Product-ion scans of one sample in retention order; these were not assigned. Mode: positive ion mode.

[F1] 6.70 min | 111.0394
large, > 20 %: m/z 88.0047, 97.0099
small, ≤ 20 %: m/z 78.9994

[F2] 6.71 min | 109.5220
large, > 20 %: m/z 87.0045, 98.0140
small, ≤ 20 %: m/z 74.9981, 77.9993, 96.0097

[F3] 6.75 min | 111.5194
large, > 20 %: m/z 88.0046, 89.0023, 97.0099, 98.0075
small, ≤ 20 %: m/z 78.9992

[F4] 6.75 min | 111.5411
large, > 20 %: m/z 88.0047, 89.0024, 97.0099, 98.0076
small, ≤ 20 %: m/z 100.0124

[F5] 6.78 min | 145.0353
large, > 20 %: m/z 62.9298, 121.9663, 122.0194
small, ≤ 20 %: m/z 78.9978, 97.0080, 99.0444, 103.9559, 140.0300, 145.0352

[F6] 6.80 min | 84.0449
large, > 20 %: m/z 84.0449
small, ≤ 20 %: m/z 56.0502

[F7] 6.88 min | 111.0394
large, > 20 %: m/z 88.0047, 97.0099

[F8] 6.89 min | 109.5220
large, > 20 %: m/z 87.0045
small, ≤ 20 %: m/z 72.9376, 74.9981, 77.9993, 89.0088, 96.0096, 98.0139

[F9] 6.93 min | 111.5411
large, > 20 %: m/z 88.0047, 89.0024, 97.0100, 98.0076
small, ≤ 20 %: m/z 100.0145

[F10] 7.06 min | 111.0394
large, > 20 %: m/z 88.0047, 97.0099

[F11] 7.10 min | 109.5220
large, > 20 %: m/z 87.0045
small, ≤ 20 %: m/z 71.9408, 72.9376, 74.9982, 77.9992, 96.0097, 98.0140

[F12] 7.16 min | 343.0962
large, > 20 %: m/z 56.9655, 149.0485, 184.0734, 197.0124, 253.0747, 271.0849, 279.0539, 297.0641, 302.0690, 320.0800
small, ≤ 20 %: m/z 131.0382, 147.0324, 240.2316, 276.0902

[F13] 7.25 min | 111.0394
large, > 20 %: m/z 88.0047, 97.0099

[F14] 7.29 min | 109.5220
large, > 20 %: m/z 87.0045, 98.0140
small, ≤ 20 %: m/z 69.0453, 72.9377, 74.9982, 77.9992, 96.0097

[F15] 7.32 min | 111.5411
large, > 20 %: m/z 88.0046, 89.0023, 97.0099, 98.0075
small, ≤ 20 %: m/z 78.9995, 79.9973, 100.0122

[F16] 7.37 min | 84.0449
large, > 20 %: m/z 84.0449
small, ≤ 20 %: m/z 56.0502

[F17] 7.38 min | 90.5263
large, > 20 %: m/z 65.0393, 71.4190, 72.0814
small, ≤ 20 %: m/z 65.8284, 67.6845

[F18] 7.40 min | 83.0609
large, > 20 %: m/z 69.8750, 83.0609
small, ≤ 20 %: m/z 55.0550, 65.7021, 69.8710, 70.5408

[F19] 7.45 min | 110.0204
large, > 20 %: m/z 87.0045
small, ≤ 20 %: m/z 69.0454, 77.9992, 96.0096, 98.0138, 99.0143, 110.0203

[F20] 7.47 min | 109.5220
large, > 20 %: m/z 87.0045
small, ≤ 20 %: m/z 74.9983, 77.9993, 89.0088, 96.0098, 98.0139

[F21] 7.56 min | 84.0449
large, > 20 %: m/z 84.0449
small, ≤ 20 %: m/z 56.0502

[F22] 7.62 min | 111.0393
large, > 20 %: m/z 88.0047, 97.0099
small, ≤ 20 %: m/z 78.9993

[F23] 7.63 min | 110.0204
large, > 20 %: m/z 87.0045
small, ≤ 20 %: m/z 69.0453, 72.9376, 74.9981, 77.9993, 96.0096, 98.0140, 110.0202

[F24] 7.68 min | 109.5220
large, > 20 %: m/z 87.0044, 98.0139
small, ≤ 20 %: m/z 71.9409, 72.9377, 74.9982, 77.9992, 89.0088, 96.0097

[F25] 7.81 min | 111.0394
large, > 20 %: m/z 88.0047, 97.0099

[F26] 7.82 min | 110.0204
large, > 20 %: m/z 87.0044
small, ≤ 20 %: m/z 69.0453, 77.9992, 96.0096, 98.0138, 110.0203

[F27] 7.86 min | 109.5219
large, > 20 %: m/z 87.0044, 98.0139
small, ≤ 20 %: m/z 69.0453, 71.9408, 74.9981, 77.9992, 89.0086, 96.0096

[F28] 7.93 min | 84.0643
large, > 20 %: m/z 56.0502

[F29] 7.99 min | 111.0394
large, > 20 %: m/z 88.0047, 97.0099
small, ≤ 20 %: m/z 78.9993

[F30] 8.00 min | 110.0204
large, > 20 %: m/z 87.0045
small, ≤ 20 %: m/z 69.0453, 74.9981, 77.9992, 96.0096, 98.0139, 110.0202

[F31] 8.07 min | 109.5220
large, > 20 %: m/z 87.0045, 98.0140
small, ≤ 20 %: m/z 69.0453, 74.9982, 77.9993, 86.0068, 96.0097

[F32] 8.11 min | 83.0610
large, > 20 %: m/z 56.0502, 83.0608
small, ≤ 20 %: m/z 56.7209, 59.9537, 70.8697, 70.8732

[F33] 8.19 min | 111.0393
large, > 20 %: m/z 88.0047, 97.0099
small, ≤ 20 %: m/z 78.9995

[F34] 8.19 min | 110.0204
large, > 20 %: m/z 87.0045
small, ≤ 20 %: m/z 69.0453, 77.9992, 96.0097, 98.0140, 99.0142, 110.0203

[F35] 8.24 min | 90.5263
large, > 20 %: m/z 65.0392, 72.0814

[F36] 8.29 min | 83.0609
large, > 20 %: m/z 70.6110, 83.0608
small, ≤ 20 %: m/z 56.0503, 56.4114, 60.2006, 70.2836, 79.7185

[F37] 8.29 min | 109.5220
large, > 20 %: m/z 87.0044, 98.0139
small, ≤ 20 %: m/z 69.0453, 71.9408, 72.9376, 74.9981, 77.9992, 89.0088, 96.0096

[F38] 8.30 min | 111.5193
large, > 20 %: m/z 88.0047, 89.0023, 97.0099, 98.0075
small, ≤ 20 %: m/z 100.0117

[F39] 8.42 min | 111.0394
large, > 20 %: m/z 88.0047, 97.0099
small, ≤ 20 %: m/z 78.9993, 106.0152

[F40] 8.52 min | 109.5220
large, > 20 %: m/z 87.0045, 98.0140
small, ≤ 20 %: m/z 69.0453, 71.9407, 74.9981, 77.9993, 89.0088, 96.0098

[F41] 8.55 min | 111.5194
large, > 20 %: m/z 88.0047, 89.0024, 97.0100, 98.0076
small, ≤ 20 %: m/z 100.0119

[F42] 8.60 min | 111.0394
large, > 20 %: m/z 88.0047, 97.0099
small, ≤ 20 %: m/z 78.9994

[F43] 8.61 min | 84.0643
large, > 20 %: m/z 56.0502

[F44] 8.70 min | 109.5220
large, > 20 %: m/z 87.0045, 98.0140
small, ≤ 20 %: m/z 68.0502, 69.0454, 71.9409, 74.9980, 77.9992, 82.0657, 89.0084, 96.0095

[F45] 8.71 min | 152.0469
large, > 20 %: m/z 88.0047, 97.0100, 111.0205, 115.9643
small, ≤ 20 %: m/z 78.9993, 100.0146, 116.9723, 133.9748, 138.9801

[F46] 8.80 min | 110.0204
large, > 20 %: m/z 87.0044
small, ≤ 20 %: m/z 69.0454, 77.9993, 96.0096, 98.0139, 110.0201

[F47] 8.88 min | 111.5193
large, > 20 %: m/z 88.0047, 89.0024, 97.0099, 98.0075

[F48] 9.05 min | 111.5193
large, > 20 %: m/z 88.0047, 89.0024, 97.0099, 98.0076
small, ≤ 20 %: m/z 57.9355, 100.0121

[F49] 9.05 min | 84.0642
large, > 20 %: m/z 56.0502, 57.0536

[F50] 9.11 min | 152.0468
large, > 20 %: m/z 88.0047, 97.0099, 111.0204, 115.9643
small, ≤ 20 %: m/z 78.9993, 100.0145, 116.9723, 133.9747, 138.9801

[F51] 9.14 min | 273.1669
large, > 20 %: m/z 273.1673
small, ≤ 20 %: m/z 214.1400, 245.8452, 255.2526

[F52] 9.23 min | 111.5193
large, > 20 %: m/z 88.0047, 89.0024, 97.0100, 98.0076
small, ≤ 20 %: m/z 78.9997, 100.0142

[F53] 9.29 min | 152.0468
large, > 20 %: m/z 88.0047, 97.0099, 111.0204, 115.9642
small, ≤ 20 %: m/z 78.9993, 100.0146, 116.9723, 133.9747, 138.9800

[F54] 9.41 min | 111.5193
large, > 20 %: m/z 88.0047, 89.0024, 97.0099, 98.0076
small, ≤ 20 %: m/z 100.0113

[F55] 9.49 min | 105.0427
large, > 20 %: m/z 61.0849, 64.0189, 105.0450
small, ≤ 20 %: m/z 60.0814, 95.0478

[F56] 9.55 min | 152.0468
large, > 20 %: m/z 88.0047, 97.0099, 111.0204, 115.9642
small, ≤ 20 %: m/z 78.9993, 100.0146, 110.0716, 116.9722, 133.9747, 138.9800

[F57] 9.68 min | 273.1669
large, > 20 %: m/z 273.1667
small, ≤ 20 %: m/z 71.0527, 255.2512

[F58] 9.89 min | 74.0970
large, > 20 %: m/z 74.0970
small, ≤ 20 %: m/z 56.0502, 57.0342, 57.0706, 58.0659, 59.0735

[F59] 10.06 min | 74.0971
large, > 20 %: m/z 74.0970
small, ≤ 20 %: m/z 56.0502, 57.0342, 57.0706, 58.0659, 59.0736

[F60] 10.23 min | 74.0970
large, > 20 %: m/z 74.0970
small, ≤ 20 %: m/z 56.0502, 57.0343, 57.0706, 58.0658, 59.0736

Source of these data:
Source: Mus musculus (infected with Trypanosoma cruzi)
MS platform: Q Exactive
Health: chronic Chagas disease
Extract: methanol (100%)
Material: blood plasma
Method: polar C18, positive mode, Q Exactive
Treatment: carnitine
Latitude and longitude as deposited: 35.19 N, 97.44 W
Data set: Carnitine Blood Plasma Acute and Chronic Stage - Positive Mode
